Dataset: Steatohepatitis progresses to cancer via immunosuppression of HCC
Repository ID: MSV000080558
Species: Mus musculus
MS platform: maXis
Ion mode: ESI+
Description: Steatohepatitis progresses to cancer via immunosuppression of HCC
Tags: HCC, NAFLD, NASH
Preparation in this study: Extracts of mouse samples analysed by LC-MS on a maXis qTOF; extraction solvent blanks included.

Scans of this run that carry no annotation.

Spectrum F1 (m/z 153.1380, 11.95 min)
big peaks [> 25 %]	153.1376
mid-size peaks [5–25 %]	151.0950 137.0976 125.1021 124.0826

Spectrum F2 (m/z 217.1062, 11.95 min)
big peaks [> 25 %]	217.1044 174.9553
mid-size peaks [5–25 %]	208.9156 193.9709 176.9577 151.9383 143.9902 135.9134 133.9226

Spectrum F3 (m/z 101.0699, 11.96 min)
big peaks [> 25 %]	101.0690
mid-size peaks [5–25 %]	98.0045 80.9932

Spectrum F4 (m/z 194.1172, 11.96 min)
big peaks [> 25 %]	194.1193 135.0461
mid-size peaks [5–25 %]	125.0724 111.0962 87.0429

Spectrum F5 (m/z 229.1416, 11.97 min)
big peaks [> 25 %]	229.1426 145.9519
mid-size peaks [5–25 %]	189.0781 187.0639 186.9801 171.0532 127.9643 119.9701 116.1062 100.0724

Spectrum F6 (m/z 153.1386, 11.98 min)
big peaks [> 25 %]	153.1391
mid-size peaks [5–25 %]	153.0987 153.0650 152.1266 152.0917 151.8898

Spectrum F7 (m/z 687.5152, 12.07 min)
big peaks [> 25 %]	687.5175 685.5050 685.4367
mid-size peaks [5–25 %]	685.3591 684.4921 184.0731
small peaks [≤ 5 %]	683.4958 655.5317 391.2893 264.1659

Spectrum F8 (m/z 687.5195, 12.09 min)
big peaks [> 25 %]	687.5167 685.5013 685.4355
mid-size peaks [5–25 %]	684.5035 347.2538 184.0763
small peaks [≤ 5 %]	685.3426 669.5009 552.5393 346.2492

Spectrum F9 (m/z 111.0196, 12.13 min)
big peaks [> 25 %]	106.0140 100.0118 97.0092 88.0046
mid-size peaks [5–25 %]	109.0163 105.9895 98.0003
small peaks [≤ 5 %]	79.9969

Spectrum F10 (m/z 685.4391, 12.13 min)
big peaks [> 25 %]	685.4365 683.4888
mid-size peaks [5–25 %]	331.2639 184.0754
small peaks [≤ 5 %]	682.5736 671.5182 665.4778 333.2927 165.8133 121.0990

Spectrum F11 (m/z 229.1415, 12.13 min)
big peaks [> 25 %]	229.1423
mid-size peaks [5–25 %]	214.1073 210.8828 187.9866 187.9669 186.9758 184.8928 169.0078 145.9536 123.1111

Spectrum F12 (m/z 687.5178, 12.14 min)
big peaks [> 25 %]	687.5222 685.5013 685.4378
mid-size peaks [5–25 %]	684.5114 184.0739
small peaks [≤ 5 %]	683.4812 669.4951 434.3237 331.2610 85.0946

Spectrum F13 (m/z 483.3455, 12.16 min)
big peaks [> 25 %]	483.3483
mid-size peaks [5–25 %]	481.2836 469.3301 468.3216
small peaks [≤ 5 %]	437.3397 427.3092 425.2754 402.2289 275.8943 217.0570

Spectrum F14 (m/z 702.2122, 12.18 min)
big peaks [> 25 %]	700.5175 699.5123 699.4730 446.1193 445.1209 373.1000 372.1088 371.1008 355.0676 299.0649

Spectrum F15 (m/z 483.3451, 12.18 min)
big peaks [> 25 %]	483.3437
mid-size peaks [5–25 %]	468.3184 437.3297
small peaks [≤ 5 %]	481.3208 363.3168 219.2146 217.0460 170.9937 135.1147 119.9527

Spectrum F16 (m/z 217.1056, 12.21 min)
big peaks [> 25 %]	217.1053
mid-size peaks [5–25 %]	215.2370 176.9508 174.9579 151.9379 135.9298 129.0721

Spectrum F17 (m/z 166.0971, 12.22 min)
big peaks [> 25 %]	166.0984 124.0855 120.0785
mid-size peaks [5–25 %]	150.0625 149.0721 148.0890 123.0979 99.0526 97.0715

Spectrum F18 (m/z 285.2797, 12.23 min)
big peaks [> 25 %]	285.2799 275.2589 257.2490
mid-size peaks [5–25 %]	279.9018 263.8963 261.9029 251.9075 243.8876 103.0765 85.1017

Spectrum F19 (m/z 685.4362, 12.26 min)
big peaks [> 25 %]	685.4374
mid-size peaks [5–25 %]	683.4890
small peaks [≤ 5 %]	682.4739 682.4258 668.5271 647.5256 507.5005 506.4737 250.2499 184.0729

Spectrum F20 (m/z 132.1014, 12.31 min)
big peaks [> 25 %]	132.1010 86.0946
mid-size peaks [5–25 %]	87.1011
small peaks [≤ 5 %]	121.9645 120.9628 85.9216 79.9959

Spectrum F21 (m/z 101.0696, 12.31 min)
big peaks [> 25 %]	101.0691
mid-size peaks [5–25 %]	98.0078 81.6830

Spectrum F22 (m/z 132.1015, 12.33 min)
big peaks [> 25 %]	132.1008 86.0948
mid-size peaks [5–25 %]	111.0198
small peaks [≤ 5 %]	121.9671 109.0185 96.9975 75.0960

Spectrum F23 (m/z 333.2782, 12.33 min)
big peaks [> 25 %]	333.2778
mid-size peaks [5–25 %]	317.2982 251.2027 249.0316 240.2766 227.2007 211.0758 149.1079 124.0817 93.0665

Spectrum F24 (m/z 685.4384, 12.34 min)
big peaks [> 25 %]	685.4385
mid-size peaks [5–25 %]	683.5322 683.4846 547.4765 184.0734
small peaks [≤ 5 %]	682.5193 647.6993 314.3010 285.0169 193.2023

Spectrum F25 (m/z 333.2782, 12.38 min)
big peaks [> 25 %]	333.2790
mid-size peaks [5–25 %]	317.2976
small peaks [≤ 5 %]	331.6674 331.2134 329.9664 308.8993 287.1129 240.2645 237.0840 91.0484

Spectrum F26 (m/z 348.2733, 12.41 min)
big peaks [> 25 %]	106.0633
mid-size peaks [5–25 %]	331.3284 307.0983 249.1679 243.2148 204.0729 107.0682 77.0370

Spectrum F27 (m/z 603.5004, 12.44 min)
big peaks [> 25 %]	603.5018 601.4888 585.4913 324.2089 277.2180 159.1156
mid-size peaks [5–25 %]	583.4689 279.2210 267.1386 135.1183

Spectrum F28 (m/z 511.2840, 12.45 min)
big peaks [> 25 %]	511.2809 142.9376
mid-size peaks [5–25 %]	160.9486
small peaks [≤ 5 %]	509.4285 351.2568 319.2594 308.8000 204.8923 175.1485 142.8937

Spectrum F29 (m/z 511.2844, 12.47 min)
big peaks [> 25 %]	511.2837 142.9386
mid-size peaks [5–25 %]	144.9297
small peaks [≤ 5 %]	509.3705 437.2338 307.2842 273.1960 160.9469 143.9345 83.0862

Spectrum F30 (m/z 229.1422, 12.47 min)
big peaks [> 25 %]	229.1404
mid-size peaks [5–25 %]	211.1271 191.0981 190.0979 186.0917 184.8969 171.0141 161.0132 148.0941 119.9716

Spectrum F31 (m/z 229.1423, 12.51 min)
big peaks [> 25 %]	229.1423
mid-size peaks [5–25 %]	186.9847 180.9222 130.9662 130.0865 129.9716 129.9558 122.0856
small peaks [≤ 5 %]	202.8964

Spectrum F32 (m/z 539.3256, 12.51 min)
big peaks [> 25 %]	539.3298 497.2820
mid-size peaks [5–25 %]	499.2841 498.2835 442.2197
small peaks [≤ 5 %]	537.3364 441.2299 421.3487 283.2886 282.2766

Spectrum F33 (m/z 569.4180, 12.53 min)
big peaks [> 25 %]	569.4177
mid-size peaks [5–25 %]	200.8974 191.1023 164.9199
small peaks [≤ 5 %]	551.4818 290.1852 262.1579 219.0965 177.0859 164.0788

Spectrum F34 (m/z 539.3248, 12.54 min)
big peaks [> 25 %]	539.3279 497.2839
mid-size peaks [5–25 %]	537.3657 537.3320 537.2469 536.4299 525.4741 517.2889 499.2707 498.2865

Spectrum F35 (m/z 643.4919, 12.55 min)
big peaks [> 25 %]	643.4949 641.4757
mid-size peaks [5–25 %]	640.9149 640.4561 625.4668 236.9487 164.9187 115.9627
small peaks [≤ 5 %]	254.9566 124.0924

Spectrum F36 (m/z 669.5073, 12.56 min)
big peaks [> 25 %]	669.5090 667.4891
small peaks [≤ 5 %]	666.5007 502.3581 307.2645 277.1759 275.2052 264.1889 263.1587 189.1153

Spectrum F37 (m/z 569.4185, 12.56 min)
big peaks [> 25 %]	569.4198
mid-size peaks [5–25 %]	262.1583 191.1047 164.9211
small peaks [≤ 5 %]	567.4973 567.4003 302.2254 290.1886 233.1140 200.8998

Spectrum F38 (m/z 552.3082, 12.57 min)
big peaks [> 25 %]	550.6277 512.2863 511.2843 142.9383
mid-size peaks [5–25 %]	549.4539 529.2934 513.2809 201.0984 144.9367
small peaks [≤ 5 %]	106.0645

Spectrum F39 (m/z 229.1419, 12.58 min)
big peaks [> 25 %]	229.1428
mid-size peaks [5–25 %]	190.1079 163.9660 148.0903
small peaks [≤ 5 %]	207.9130

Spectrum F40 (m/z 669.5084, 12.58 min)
big peaks [> 25 %]	669.5056 667.4962
mid-size peaks [5–25 %]	667.4023 666.4779 345.2434
small peaks [≤ 5 %]	667.6469 666.6497 427.2906 370.3654 305.2565

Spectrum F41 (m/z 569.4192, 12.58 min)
big peaks [> 25 %]	569.4183
mid-size peaks [5–25 %]	191.1068 164.9195
small peaks [≤ 5 %]	567.3787 566.5773 527.2584 262.1539 202.0913 163.1125 95.0832

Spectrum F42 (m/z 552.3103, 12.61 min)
big peaks [> 25 %]	511.2852 142.9389
mid-size peaks [5–25 %]	550.6349 550.5159 549.3912 529.2906 512.2911 384.3518 160.9470 133.0340

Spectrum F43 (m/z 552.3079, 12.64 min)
big peaks [> 25 %]	511.2832 142.9379
mid-size peaks [5–25 %]	550.6351 529.2813 513.2881 512.2881 511.6885 144.9288
small peaks [≤ 5 %]	552.3146 106.0665

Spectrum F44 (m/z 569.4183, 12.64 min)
big peaks [> 25 %]	569.4175
mid-size peaks [5–25 %]	164.9206
small peaks [≤ 5 %]	498.4344 377.3438 318.2320 290.1819 289.1798 262.1545 219.0960 138.0615

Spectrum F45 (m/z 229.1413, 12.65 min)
big peaks [> 25 %]	229.1405
mid-size peaks [5–25 %]	227.1140 189.1160 186.9826 148.0903 147.9534 119.9782 118.9687
small peaks [≤ 5 %]	164.9611 149.0692

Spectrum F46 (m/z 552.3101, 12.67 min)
big peaks [> 25 %]	511.2841 142.9386
mid-size peaks [5–25 %]	550.6268 512.2823 459.4929 298.3424
small peaks [≤ 5 %]	549.3978 532.4554 247.9275 144.9330

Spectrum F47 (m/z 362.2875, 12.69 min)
big peaks [> 25 %]	106.0650
mid-size peaks [5–25 %]	362.2870 107.0653 106.0426
small peaks [≤ 5 %]	352.2509 328.2880 326.2625 167.0881 131.0568 107.9621

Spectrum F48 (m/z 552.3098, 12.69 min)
big peaks [> 25 %]	511.2835 142.9386
mid-size peaks [5–25 %]	550.6245 550.4009 512.2908 160.9535
small peaks [≤ 5 %]	549.4661 298.3485 294.9057 143.9329

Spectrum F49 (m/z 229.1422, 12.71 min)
big peaks [> 25 %]	229.1418
mid-size peaks [5–25 %]	214.0988 211.1028 189.1095 186.9833 182.1183 168.1143 163.9660 147.9512 145.9532

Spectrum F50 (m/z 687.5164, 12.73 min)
big peaks [> 25 %]	687.5146 685.5002
mid-size peaks [5–25 %]	685.4504 685.3726 684.5160 683.5413 649.4729
small peaks [≤ 5 %]	669.5100 266.1819 101.0710

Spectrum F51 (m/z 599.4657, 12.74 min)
big peaks [> 25 %]	599.4662 597.4539 596.4371 585.4757
mid-size peaks [5–25 %]	490.4000 389.3380 346.2469 151.1098 145.1043 135.1141

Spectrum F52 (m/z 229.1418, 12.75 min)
big peaks [> 25 %]	229.1411
mid-size peaks [5–25 %]	211.1272 190.0989 189.1115 186.0395 181.9775 149.0810 147.9497 146.0820 145.9536

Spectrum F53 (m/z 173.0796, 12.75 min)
big peaks [> 25 %]	173.0794
mid-size peaks [5–25 %]	158.0810 126.0881 118.9678 104.9905

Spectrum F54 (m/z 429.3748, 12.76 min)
big peaks [> 25 %]	429.3743
mid-size peaks [5–25 %]	427.3042 177.0888 165.0912
small peaks [≤ 5 %]	205.1217 188.0845 163.1106 145.1035 135.0832 85.1017

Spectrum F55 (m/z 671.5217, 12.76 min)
big peaks [> 25 %]	671.5231 669.5076
mid-size peaks [5–25 %]	669.4365 668.4990 263.1643
small peaks [≤ 5 %]	669.9211 364.2598 319.2225 277.2169 275.1963

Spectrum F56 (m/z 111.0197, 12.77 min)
big peaks [> 25 %]	106.0127 97.0087 87.9964
mid-size peaks [5–25 %]	109.0185 107.0081 102.0950 101.0086 100.0131 88.9996 78.9987

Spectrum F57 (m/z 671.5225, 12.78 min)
big peaks [> 25 %]	671.5227 669.5087
mid-size peaks [5–25 %]	669.4394 668.4973 364.2597 347.2593 263.1595
small peaks [≤ 5 %]	667.4975 346.2507 193.1199

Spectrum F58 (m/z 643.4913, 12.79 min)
big peaks [> 25 %]	643.4913 641.4799
mid-size peaks [5–25 %]	640.4188 523.2435 363.2502 236.9476 231.9440 145.0610 115.9627 101.0697

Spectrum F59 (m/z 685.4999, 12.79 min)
big peaks [> 25 %]	683.5377 683.4960 682.5485 682.4927 650.4885 648.4670 647.4577 523.4664 323.2571 263.1678

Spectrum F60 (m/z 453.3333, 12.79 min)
big peaks [> 25 %]	453.3322
mid-size peaks [5–25 %]	445.9616 378.3499 262.9667 203.1044 193.1606 188.0343 187.0370 169.1054 80.9477

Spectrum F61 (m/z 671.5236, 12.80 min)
big peaks [> 25 %]	671.5229 669.5059
mid-size peaks [5–25 %]	668.4870
small peaks [≤ 5 %]	669.9238 669.3558 364.2612 347.2589 307.1743 263.1585 234.1612

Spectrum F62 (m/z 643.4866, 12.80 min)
big peaks [> 25 %]	643.4904 641.4791
mid-size peaks [5–25 %]	641.4047 640.3901 605.4509 523.2516 363.2728 236.9436 164.9197
small peaks [≤ 5 %]	623.5154

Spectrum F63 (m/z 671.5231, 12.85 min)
big peaks [> 25 %]	671.5236 669.5083
mid-size peaks [5–25 %]	668.4988
small peaks [≤ 5 %]	669.9562 669.4263 667.5027 364.2590 347.2547 307.1868 263.1679

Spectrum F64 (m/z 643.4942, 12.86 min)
big peaks [> 25 %]	643.4902 641.4876
mid-size peaks [5–25 %]	623.5118 536.4726 363.2586 294.2441 276.1623 266.2413 237.2215 164.9222

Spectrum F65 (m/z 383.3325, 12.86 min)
big peaks [> 25 %]	383.3356
mid-size peaks [5–25 %]	381.1407 301.2856 299.2819 281.1138 253.1927 247.2488 219.2164 121.1000 119.0866

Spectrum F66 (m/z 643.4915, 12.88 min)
big peaks [> 25 %]	643.4930 641.4800 294.2448
mid-size peaks [5–25 %]	623.4929 605.4532 399.2900 266.2508 254.9585 237.2266 236.9492

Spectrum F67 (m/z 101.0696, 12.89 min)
big peaks [> 25 %]	101.0704
mid-size peaks [5–25 %]	98.0058
small peaks [≤ 5 %]	83.0875

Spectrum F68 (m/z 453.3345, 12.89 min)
big peaks [> 25 %]	453.3349 187.0374
small peaks [≤ 5 %]	386.7635 345.1818 324.2651 319.1583 205.0457 191.0381 188.0391 140.9854

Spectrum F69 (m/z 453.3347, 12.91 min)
big peaks [> 25 %]	453.3363 187.0375
mid-size peaks [5–25 %]	188.0402
small peaks [≤ 5 %]	431.4782 369.1249 354.2679 237.1097 205.0467 131.0669 81.0724

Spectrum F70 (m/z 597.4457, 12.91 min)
big peaks [> 25 %]	597.4520
mid-size peaks [5–25 %]	595.4254 594.5054 513.2859 512.2908 290.1853 191.1049 142.9384
small peaks [≤ 5 %]	408.2232 189.1421

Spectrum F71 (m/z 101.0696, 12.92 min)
big peaks [> 25 %]	101.0702
mid-size peaks [5–25 %]	98.0048
small peaks [≤ 5 %]	84.9919

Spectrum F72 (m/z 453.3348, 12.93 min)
big peaks [> 25 %]	453.3339 187.0373
mid-size peaks [5–25 %]	188.0427
small peaks [≤ 5 %]	451.3157 374.2380 298.1329 205.0502 189.0499 186.1325 137.0523

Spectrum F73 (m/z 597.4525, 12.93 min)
big peaks [> 25 %]	597.4495
mid-size peaks [5–25 %]	512.2792 290.1864 164.9218 153.0992 142.9414
small peaks [≤ 5 %]	595.4480 594.5138 261.1445 208.1395

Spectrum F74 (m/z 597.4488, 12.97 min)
big peaks [> 25 %]	597.4492
mid-size peaks [5–25 %]	595.4311 595.3823 513.2869 512.2816 511.2904 359.2914 290.1787 191.1043 142.9399

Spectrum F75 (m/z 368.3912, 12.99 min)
big peaks [> 25 %]	368.3892
mid-size peaks [5–25 %]	307.9246 307.6805 262.2542 257.0461 158.9688
small peaks [≤ 5 %]	237.1099 226.9503 130.1576 85.0663

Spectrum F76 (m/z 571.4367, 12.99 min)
big peaks [> 25 %]	571.4339 164.9198
mid-size peaks [5–25 %]	569.4926 569.4564 569.4210 569.3898 347.2794 316.2890 202.8905 142.8338

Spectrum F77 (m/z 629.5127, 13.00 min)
big peaks [> 25 %]	629.5100 627.4989 626.4839
mid-size peaks [5–25 %]	626.5521 611.5054 609.5004
small peaks [≤ 5 %]	613.5205 583.4662 290.2169 161.1438

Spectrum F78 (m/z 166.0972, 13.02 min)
big peaks [> 25 %]	148.0852 125.0847 124.0873 120.0798 96.0681 84.0429

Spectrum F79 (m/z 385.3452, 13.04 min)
big peaks [> 25 %]	385.3471
mid-size peaks [5–25 %]	383.4121 383.2814 109.0641 98.0731 97.0638
small peaks [≤ 5 %]	383.3307 123.0790 111.1210 110.0680

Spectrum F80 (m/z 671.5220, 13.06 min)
big peaks [> 25 %]	671.5234 669.5049
mid-size peaks [5–25 %]	668.4828
small peaks [≤ 5 %]	669.4199 364.2534 307.1911 264.1704 263.1616 175.1140 166.0940

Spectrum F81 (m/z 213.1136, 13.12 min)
big peaks [> 25 %]	213.1123
mid-size peaks [5–25 %]	170.1921 133.0472 131.0897 130.9534 130.0851 129.0487
small peaks [≤ 5 %]	185.0699

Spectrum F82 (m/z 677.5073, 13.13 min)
big peaks [> 25 %]	677.5101
mid-size peaks [5–25 %]	675.5657 675.5204 674.5450 590.4741 435.2856
small peaks [≤ 5 %]	659.5046 615.4999 142.9379 101.0713

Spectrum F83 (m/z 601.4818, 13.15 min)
big peaks [> 25 %]	601.4834 599.4551 598.4534
mid-size peaks [5–25 %]	598.9508 587.4980 481.9549 125.0945 99.0788 97.0989
small peaks [≤ 5 %]	277.2176

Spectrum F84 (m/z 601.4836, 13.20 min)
big peaks [> 25 %]	601.4824 599.4705 598.4484
mid-size peaks [5–25 %]	587.4929 389.2547 289.2184 267.1822 125.0966 95.0835 93.0675

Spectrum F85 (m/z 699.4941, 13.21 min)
big peaks [> 25 %]	699.4896 697.5327
mid-size peaks [5–25 %]	696.5196 669.4864 638.5229 629.4601 428.2564 427.2560 233.1569 184.0748

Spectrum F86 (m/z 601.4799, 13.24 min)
big peaks [> 25 %]	601.4809 599.4658
mid-size peaks [5–25 %]	599.3491 598.4530 587.4886 387.2379 305.8699 277.2092 177.9402 123.1206

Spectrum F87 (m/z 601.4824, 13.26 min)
big peaks [> 25 %]	601.4797 599.4627 598.4531
mid-size peaks [5–25 %]	585.4946 467.2990 447.3055 231.1821 230.2072 217.1953 95.0885

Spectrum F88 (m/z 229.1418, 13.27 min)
big peaks [> 25 %]	229.1436
mid-size peaks [5–25 %]	211.1251 186.9794 164.2017 164.0053 163.9643 86.0941

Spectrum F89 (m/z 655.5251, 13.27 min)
big peaks [> 25 %]	655.5333 653.5137 308.2604
mid-size peaks [5–25 %]	652.4994 550.4902 413.3026 395.2940 326.2700 280.2663 251.2403

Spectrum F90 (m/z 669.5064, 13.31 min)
big peaks [> 25 %]	669.5075
mid-size peaks [5–25 %]	667.4905
small peaks [≤ 5 %]	667.1595 666.5959 651.4859 557.5143 359.2223 303.1678 275.1668 205.0027

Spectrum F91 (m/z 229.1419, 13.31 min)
big peaks [> 25 %]	229.1436
mid-size peaks [5–25 %]	189.0888 186.9723 176.9580 175.1193 164.9664 162.0502 150.0656 145.9517 141.9824

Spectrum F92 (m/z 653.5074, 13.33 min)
big peaks [> 25 %]	653.5114 651.4935
mid-size peaks [5–25 %]	650.4875 637.5183 550.4817 413.2991 346.2471 308.2576
small peaks [≤ 5 %]	358.2415 251.2372

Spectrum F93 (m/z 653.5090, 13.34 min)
big peaks [> 25 %]	653.5103 651.4976
mid-size peaks [5–25 %]	650.4835 358.2441 346.2466
small peaks [≤ 5 %]	637.5099 416.2891 344.2314 330.2584 308.2541

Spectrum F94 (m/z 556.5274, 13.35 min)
big peaks [> 25 %]	556.5278 536.5034 264.2700
mid-size peaks [5–25 %]	538.5172 537.5099 300.2880 282.2847 265.2731 256.2692 252.2700

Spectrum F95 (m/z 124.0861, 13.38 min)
big peaks [> 25 %]	124.0868
small peaks [≤ 5 %]	115.9672 105.9501

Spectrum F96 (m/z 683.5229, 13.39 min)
big peaks [> 25 %]	683.5232 680.4889
mid-size peaks [5–25 %]	681.5151 681.4797 679.5169 679.4603
small peaks [≤ 5 %]	630.4716 361.2367 324.2073 289.1805

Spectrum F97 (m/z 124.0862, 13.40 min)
big peaks [> 25 %]	124.0863
small peaks [≤ 5 %]	120.9249 114.8951 111.9758

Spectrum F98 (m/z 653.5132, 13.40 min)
big peaks [> 25 %]	653.5105 651.4965
mid-size peaks [5–25 %]	650.4807 346.2569
small peaks [≤ 5 %]	592.4916 358.2256 347.2499 344.2284 307.2824 273.1858

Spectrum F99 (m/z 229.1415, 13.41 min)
big peaks [> 25 %]	229.1420
mid-size peaks [5–25 %]	211.1279 186.9822 181.9747 165.1030 163.9663 159.0931 149.0764 148.0867 119.9748

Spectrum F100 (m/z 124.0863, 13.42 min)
big peaks [> 25 %]	124.0863
small peaks [≤ 5 %]	105.9506 95.0593
